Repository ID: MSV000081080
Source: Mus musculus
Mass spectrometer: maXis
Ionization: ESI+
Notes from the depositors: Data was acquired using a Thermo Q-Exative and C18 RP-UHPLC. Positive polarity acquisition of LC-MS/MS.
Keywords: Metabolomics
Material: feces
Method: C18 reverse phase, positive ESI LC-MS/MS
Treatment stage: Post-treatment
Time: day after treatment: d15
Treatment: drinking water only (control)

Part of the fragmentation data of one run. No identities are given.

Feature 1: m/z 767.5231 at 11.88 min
large (over 10%)	764.9015, 764.5512, 763.8824, 746.2192, 745.8649, 745.5285, 745.1931, 744.8629, 744.6755, 163.0071

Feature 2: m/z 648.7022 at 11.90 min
large (over 10%)	648.7040, 564.3320, 554.3857, 544.7827, 526.8503, 453.3091, 429.8214, 424.2794, 389.2578, 157.0695

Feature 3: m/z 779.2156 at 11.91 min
large (over 10%)	779.2193, 759.5459, 745.1872, 496.3543, 438.7991, 247.8409, 151.0906, 133.0964, 99.0864
small (up to 10%)	725.5681

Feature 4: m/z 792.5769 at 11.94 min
large (over 10%)	767.5291, 746.1887, 745.8696, 745.5340, 745.3953, 745.1981, 744.8576, 541.3744, 496.3419, 99.0834

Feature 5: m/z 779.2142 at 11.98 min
large (over 10%)	779.2152
small (up to 10%)	612.4150, 518.3513, 467.8181, 467.3163, 438.2980, 409.7803, 409.2743, 389.2610, 344.2191

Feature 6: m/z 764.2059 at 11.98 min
large (over 10%)	764.2075, 745.5258, 745.1834, 744.8563, 525.3604, 467.3112, 409.2772, 215.1488, 186.1261, 99.0791

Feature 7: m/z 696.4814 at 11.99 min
large (over 10%)	696.4791, 659.9978, 433.2839, 421.2849, 393.2536, 373.2512, 363.2033, 133.0945, 115.0823, 103.0804

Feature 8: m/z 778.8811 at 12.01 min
large (over 10%)	778.8821
small (up to 10%)	489.3244, 467.3167, 460.3082, 431.8036, 409.7783, 380.2547, 373.2429, 157.1035, 117.0977

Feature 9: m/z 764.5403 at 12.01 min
large (over 10%)	764.5404, 745.1971, 496.3407, 467.3157, 409.2794
small (up to 10%)	744.8386, 737.5182, 447.3011, 438.2968, 437.2838

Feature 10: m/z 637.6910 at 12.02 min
large (over 10%)	637.6853, 554.3823, 554.3705, 511.8563, 497.8265, 497.3299, 391.2337, 289.0448, 233.0781, 108.0889

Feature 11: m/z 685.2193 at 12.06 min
large (over 10%)	685.2164, 555.8752, 499.3413, 465.3094, 453.3104, 431.7842, 431.2845, 388.2464, 144.0805, 116.9991

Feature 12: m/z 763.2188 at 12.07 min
large (over 10%)	737.5108, 679.4702, 554.3845, 525.8626, 496.8355, 496.3401, 467.3184, 447.3010, 438.2920, 380.2497

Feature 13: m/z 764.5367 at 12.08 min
large (over 10%)	764.5382
small (up to 10%)	737.5109, 621.4244, 525.3626, 496.3401, 467.3164, 447.2980, 438.2938, 409.2688, 389.2581

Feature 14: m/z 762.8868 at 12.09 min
large (over 10%)	621.4219, 525.8599, 496.8346, 496.3381, 467.3156, 438.2890, 380.2533, 342.2206, 117.0911, 99.0828

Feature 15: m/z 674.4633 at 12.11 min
large (over 10%)	674.4646, 669.4421, 624.4194, 554.3862, 511.3272, 496.3358, 454.9561, 388.2556, 302.1949, 215.1493

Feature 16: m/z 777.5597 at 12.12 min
large (over 10%)	737.5298, 525.8627, 518.8420, 467.8090, 467.3315, 460.3108, 409.2689, 402.2587, 343.2182, 157.1266

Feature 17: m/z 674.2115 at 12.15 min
large (over 10%)	674.2095, 577.3766, 563.3698, 526.3636, 468.8200, 445.3019, 430.9529, 424.2809, 402.2684, 117.0918

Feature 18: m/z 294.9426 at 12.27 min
large (over 10%)	293.1813, 211.9468, 135.9727, 133.9758, 128.9626, 119.9552, 118.9716, 117.9607, 115.9660, 76.9346

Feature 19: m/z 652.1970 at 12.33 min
large (over 10%)	652.1984, 613.4138, 533.3651, 526.3429, 455.0072, 449.2767, 437.7913, 437.2839, 391.2303, 333.1940

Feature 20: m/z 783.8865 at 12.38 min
large (over 10%)	783.8846, 765.2161, 764.8875, 764.5416, 764.1870, 554.8830, 554.3821, 525.3563, 467.3107, 409.2710

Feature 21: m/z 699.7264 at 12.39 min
large (over 10%)	699.7319, 663.4771, 617.4551, 516.3524, 497.8509, 490.3211, 446.7869, 394.7472, 287.1673, 261.9160

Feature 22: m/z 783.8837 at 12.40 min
large (over 10%)	783.8832, 764.8776, 554.8876, 525.3583, 389.2582
small (up to 10%)	733.0012, 583.3920, 467.8100, 467.3185, 438.7973

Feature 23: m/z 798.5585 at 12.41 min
large (over 10%)	798.5606, 724.5112, 525.3614, 431.2832, 273.1989, 157.1065
small (up to 10%)	746.5132, 615.3031, 433.2813, 375.2368

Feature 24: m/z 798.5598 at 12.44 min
large (over 10%)	798.5610, 634.4419, 553.8572, 518.3443, 496.3503, 467.8045, 460.8083
small (up to 10%)	438.7929, 389.2615, 175.1369

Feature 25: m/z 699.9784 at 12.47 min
large (over 10%)	699.9798, 698.0287, 693.4615, 496.8350, 491.3190, 469.3264, 455.2827, 431.2871, 373.2413, 173.0961

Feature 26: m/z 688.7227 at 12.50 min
large (over 10%)	688.7317, 686.8137, 682.4547, 649.9308, 642.4351, 629.4207, 577.4641, 554.3712, 439.7860, 412.3658

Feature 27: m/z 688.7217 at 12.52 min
large (over 10%)	688.7241, 667.4385, 663.1186, 496.3438, 483.3030, 467.3107, 453.3013, 439.2735, 380.2489, 305.0357

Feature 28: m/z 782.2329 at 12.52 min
large (over 10%)	737.5356, 621.4338, 525.3575, 496.3431, 467.3177, 447.3005, 438.2929, 409.2719, 380.2508, 157.1072

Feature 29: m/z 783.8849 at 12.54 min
large (over 10%)	783.8837, 438.2939
small (up to 10%)	612.4272, 554.3839, 525.3589, 496.8446, 496.3319, 467.3245, 409.2675, 389.2595

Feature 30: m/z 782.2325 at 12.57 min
large (over 10%)	583.9026, 583.3913, 525.3600, 496.3404, 467.8203, 467.3203, 438.7935, 438.2921, 409.2718, 186.1270

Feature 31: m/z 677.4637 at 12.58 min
large (over 10%)	677.4634, 591.3915, 490.8448, 438.3031, 431.2798, 427.1581, 417.2742, 409.7781, 409.2665, 358.2325

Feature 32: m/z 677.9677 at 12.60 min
large (over 10%)	677.9636, 674.2427, 607.4823, 590.4153, 583.9025, 460.8055, 447.2886, 373.2421, 157.1027, 115.0741

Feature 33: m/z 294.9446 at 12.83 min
large (over 10%)	254.2875, 229.9576, 211.9483, 158.9656, 133.9769, 119.9574, 117.9599, 116.9703, 115.9660, 90.9796

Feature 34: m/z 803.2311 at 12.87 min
large (over 10%)	803.2343, 621.4207, 583.4553, 554.3860, 525.8565, 525.3509, 467.8131, 438.3033, 158.9639, 87.0465

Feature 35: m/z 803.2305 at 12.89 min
large (over 10%)	803.2311, 798.9442, 612.4258, 603.4547, 583.8932, 554.3962, 516.3433, 467.3224, 371.2472, 247.8383

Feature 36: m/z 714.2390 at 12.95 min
large (over 10%)	714.2404, 712.4526, 711.4434, 695.2512, 666.7120, 665.4652, 554.3773, 438.2936, 373.2365, 186.1305

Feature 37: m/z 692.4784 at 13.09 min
large (over 10%)	692.4787, 533.0410, 446.2969, 438.2867, 425.1966, 417.2731, 402.2674, 375.2414, 373.2398, 223.0293

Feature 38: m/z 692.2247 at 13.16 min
large (over 10%)	692.2246, 688.5032, 680.4708, 612.4248, 607.4111, 605.0891, 526.3522, 518.8627, 254.0517, 151.0863

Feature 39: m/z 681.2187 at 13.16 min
large (over 10%)	681.2137, 640.9584, 634.4352, 591.4113, 583.4008, 447.2957, 443.1498, 411.2768, 387.2628, 293.1918

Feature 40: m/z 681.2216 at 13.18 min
large (over 10%)	681.2209, 507.3267, 494.6620, 468.3082, 447.2928, 438.2918, 357.8977, 288.8000, 273.1825, 203.0710

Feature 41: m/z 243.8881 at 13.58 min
large (over 10%)	242.2895, 199.1321, 187.2293, 186.2260, 184.2087, 143.1648, 142.1596, 130.1630, 128.1485, 100.1144

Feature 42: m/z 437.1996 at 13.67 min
large (over 10%)	437.2010, 423.1517, 327.2342, 303.1189, 300.0482, 243.1711, 231.0952, 163.1138, 115.0779, 82.9048

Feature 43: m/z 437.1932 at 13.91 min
large (over 10%)	437.1914, 435.3002, 394.1798, 389.1479, 255.0591, 243.0968, 171.0307, 163.0038, 116.9909
small (up to 10%)	197.0644
